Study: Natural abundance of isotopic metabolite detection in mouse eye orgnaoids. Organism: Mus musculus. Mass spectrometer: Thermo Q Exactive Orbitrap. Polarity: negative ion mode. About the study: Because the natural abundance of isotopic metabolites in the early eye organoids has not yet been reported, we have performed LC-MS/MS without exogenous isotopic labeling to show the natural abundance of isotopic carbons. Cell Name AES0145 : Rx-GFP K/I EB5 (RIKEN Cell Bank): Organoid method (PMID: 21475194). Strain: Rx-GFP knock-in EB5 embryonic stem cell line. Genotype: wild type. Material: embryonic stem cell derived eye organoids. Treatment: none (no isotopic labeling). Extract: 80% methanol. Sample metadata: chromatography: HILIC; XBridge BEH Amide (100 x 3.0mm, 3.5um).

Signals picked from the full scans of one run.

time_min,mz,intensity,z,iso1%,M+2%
2.74,367.2162,9.3e4,-,-,-
2.74,351.2213,8.8e4,-,-,-
2.74,107.0457,7.7e4,-,-,-
2.74,395.2475,6.2e4,-,-,-
2.74,142.0694,5.1e4,-,-,-
2.74,465.3051,5.0e4,-,-,-
2.74,131.0843,4.5e4,-,-,-
2.74,349.2419,3.7e4,-,-,-
2.74,191.0824,3.6e4,-,-,-
2.77,353.2004,5.2e5,1,16,-
2.77,100.9466,2.9e5,-,-,-
2.77,397.2269,2.2e5,-,-,-
2.77,653.3038,2.1e5,1,39,-
2.77,407.1875,1.5e5,1,26,-
2.77,417.2104,1.4e5,-,-,-
2.77,347.1511,1.2e5,-,-,-
2.77,479.2832,1.2e5,-,-,-
2.77,425.2580,1.1e5,-,-,-
2.77,421.2034,1.1e5,-,-,-
2.77,363.1250,1.0e5,-,-,-
2.77,661.4412,1.0e5,1,48,-
2.77,423.1612,1.0e5,-,-,-
2.77,89.0154,8.0e4,-,-,-
2.77,353.2152,7.5e4,-,-,-
2.77,557.0308,6.9e4,-,-,-
2.77,119.0250,6.5e4,-,-,-
2.77,411.2426,6.4e4,-,-,-
2.77,437.1774,6.2e4,-,-,-
2.77,559.0289,5.6e4,-,-,-
2.77,507.3689,5.2e4,-,-,-
2.77,121.0506,4.2e4,-,-,-
2.77,161.0745,4.1e4,-,-,-
2.77,105.9897,3.7e4,-,-,-
2.79,393.1716,1.6e5,-,-,-
2.79,483.0108,1.2e5,1,40,88
2.79,183.0109,8.4e4,-,-,-
2.79,325.2042,5.9e4,-,-,-
2.79,152.0717,3.7e4,-,-,-
2.79,191.1126,3.4e4,-,-,-
2.82,409.1460,1.1e5,-,-,-
2.82,441.2529,9.1e4,-,-,-
2.82,92.0324,8.8e4,-,-,-
2.82,202.9672,7.8e4,-,-,-
2.82,116.0352,7.6e4,-,-,-
2.82,128.0544,3.4e4,-,-,-
2.85,249.1494,3.1e5,-,-,-
2.85,309.1532,1.0e5,-,-,-
2.85,277.1444,7.4e4,-,-,-
2.85,88.0045,4.4e4,-,-,-
2.88,119.0349,4.9e5,-,-,-
2.88,168.9893,2.2e5,-,-,-
2.88,89.0345,1.2e5,-,-,-
2.88,130.0920,1.1e5,-,-,-
2.88,130.0913,1.0e5,-,-,-
2.88,332.1741,8.9e4,-,-,-
2.88,161.0455,8.6e4,-,-,-
2.88,195.0662,6.7e4,-,-,-
2.88,315.1364,6.6e4,-,-,-
2.88,94.9814,4.4e4,-,-,-
2.88,150.0560,4.0e4,-,-,-
2.90,250.1448,7.4e5,1,18,-
2.90,725.3260,5.2e5,1,39,-
2.90,403.1775,5.0e5,1,18,-
2.90,283.1105,1.8e5,-,-,-
2.90,321.1940,1.6e5,-,-,-
2.90,799.0148,1.4e5,-,-,-
2.90,682.2979,1.1e5,-,-,-
2.90,212.9792,6.6e4,-,-,-
2.90,119.0727,4.5e4,-,-,-
2.93,77.2601,7.7e5,-,-,-
2.93,678.3012,5.6e5,1,47,-
2.93,77.2588,4.5e5,-,-,-
2.93,419.1514,3.7e5,-,-,-
2.93,626.3475,2.8e5,1,48,-
2.93,671.2696,2.8e5,1,33,40
2.93,183.0047,2.7e5,-,-,-
2.93,628.3270,2.3e5,1,38,-
2.93,80.9647,2.2e5,-,-,-
2.93,77.3716,2.0e5,-,-,-
2.93,644.3217,1.7e5,-,-,-
2.93,80.9632,1.3e5,-,-,-
2.93,114.0654,9.8e4,-,-,-
2.93,74.9909,8.8e4,-,-,-
2.93,643.3583,8.4e4,-,-,-
2.93,681.3008,7.6e4,-,-,-
2.93,129.0771,7.4e4,-,-,-
2.93,145.0795,7.2e4,-,-,-
2.93,80.2955,5.9e4,-,-,-
2.93,234.0981,5.8e4,-,-,-
2.96,612.3322,4.0e5,1,45,-
2.96,204.9464,3.2e5,-,-,-
2.96,829.1166,2.8e5,1,71,56
2.96,677.1053,2.3e5,1,66,-
2.96,206.9435,2.1e5,-,-,-
2.96,821.5377,1.6e5,-,-,-
2.96,349.0387,1.4e5,-,-,-
2.96,273.1340,1.4e5,-,-,-
2.96,819.0929,1.1e5,-,-,-
2.96,376.1882,1.1e5,-,-,-
2.96,92.0222,8.3e4,-,-,-
2.96,313.0599,6.5e4,-,-,-
2.96,728.3365,5.7e4,-,-,-
2.99,167.0656,7.1e5,-,-,-
2.99,373.0455,5.3e5,1,26,19
2.99,299.0263,4.4e5,-,-,-
2.99,621.4070,4.4e5,1,36,-
2.99,224.0274,4.0e5,-,-,-
2.99,418.2271,3.0e5,-,-,-
2.99,564.3456,2.8e5,1,35,-
2.99,465.2890,1.7e5,-,-,-
2.99,507.3359,1.7e5,-,-,-
2.99,769.5076,1.6e5,-,-,-
2.99,119.9925,1.5e5,-,-,-
2.99,165.0479,1.3e5,-,-,-
2.99,303.0547,1.3e5,-,-,-
2.99,213.0153,1.2e5,-,-,-
2.99,299.0437,1.2e5,-,-,-
2.99,875.1034,1.1e5,1,79,-
2.99,540.2710,9.3e4,-,-,-
2.99,300.0256,9.2e4,-,-,-
2.99,148.0438,8.5e4,-,-,-
2.99,151.0064,7.8e4,-,-,-
2.99,293.1424,6.8e4,-,-,-
2.99,60.0177,6.7e4,-,-,-
3.01,285.0435,8.5e5,-,-,-
3.01,287.1055,6.3e5,-,-,-
3.01,605.4101,5.3e5,-,-,-
3.01,437.2582,5.2e5,-,-,-
3.01,148.0615,5.1e5,1,14,-
3.01,447.0641,4.7e5,1,28,-
3.01,291.1237,4.3e5,-,-,-
3.01,487.1221,4.3e5,1,39,-
3.01,387.0974,3.9e5,1,29,-
3.01,113.0355,3.6e5,-,-,-
3.01,433.0819,3.5e5,1,27,-
3.01,771.5238,3.4e5,1,42,-
3.01,357.3013,3.4e5,-,-,-
3.01,783.1341,3.4e5,1,69,49
3.01,225.0251,3.4e5,-,-,-
3.01,483.0787,3.2e5,-,-,-
3.01,137.0278,3.2e5,-,-,-
3.01,443.2477,2.9e5,-,-,-
3.01,597.0489,2.8e5,-,-,-
3.01,308.1901,2.5e5,-,-,-
3.01,289.1025,2.3e5,-,-,-
3.01,298.0468,2.1e5,-,-,-
3.01,583.1880,2.1e5,-,-,-
3.01,819.5228,2.0e5,1,48,-
3.01,451.0919,2.0e5,-,-,-
3.01,419.0840,1.8e5,-,-,-
3.01,243.1156,1.8e5,-,-,-
3.01,797.5389,1.7e5,-,-,-
3.01,745.5057,1.6e5,-,-,-
3.01,447.1347,1.6e5,-,-,-
3.01,793.5087,1.6e5,-,-,-
3.01,619.3913,1.5e5,-,-,-
3.01,323.2955,1.4e5,-,-,-
3.01,177.0409,1.3e5,-,-,-
3.01,795.5237,1.3e5,1,67,-
3.01,251.0596,1.1e5,-,-,-
3.01,229.0356,1.1e5,-,-,-
3.01,557.0985,1.1e5,-,-,-
3.01,172.1164,1.0e5,-,-,-
3.01,239.0470,1.0e5,-,-,-
3.01,269.1217,1.0e5,-,-,-
3.01,361.0423,8.8e4,-,-,-
3.01,170.1023,7.8e4,-,-,-
3.04,335.1536,4.0e5,-,-,-
3.04,325.3113,3.3e5,-,-,-
3.04,162.0771,2.5e5,-,-,-
3.04,165.0326,2.2e5,-,-,-
3.04,235.1337,1.8e5,-,-,-
3.04,257.1394,1.6e5,-,-,-
3.04,162.0231,1.6e5,-,-,-
3.04,363.0910,1.4e5,-,-,-
3.04,150.0091,1.2e5,-,-,-
3.04,281.1635,1.2e5,-,-,-
3.04,323.1502,1.1e5,-,-,-
3.04,387.2178,1.0e5,-,-,-
3.04,184.1343,7.5e4,-,-,-
3.04,287.0408,7.5e4,-,-,-
3.07,304.9100,3.5e5,-,-,-
3.07,172.9825,3.4e5,-,-,-
3.07,308.9042,2.3e5,-,-,-
3.07,275.1648,1.7e5,-,-,-
3.07,367.3587,1.3e5,-,-,-
3.10,314.9388,9.2e5,-,-,-
3.10,301.1660,8.4e5,-,-,-
3.10,316.9360,8.2e5,-,-,-
3.10,309.2799,7.9e5,-,-,-
3.10,290.9120,7.6e5,-,-,-
3.10,675.0694,7.5e5,1,55,-
3.10,305.2486,7.1e5,-,-,-
3.10,270.9487,6.7e5,-,-,-
3.10,415.3067,6.5e5,-,-,-
3.10,417.3224,5.5e5,-,-,-
3.10,381.2415,5.3e5,-,-,-
3.10,167.1442,5.0e5,-,-,-
3.10,379.2524,5.0e5,-,-,-
3.10,297.2798,4.9e5,-,-,-
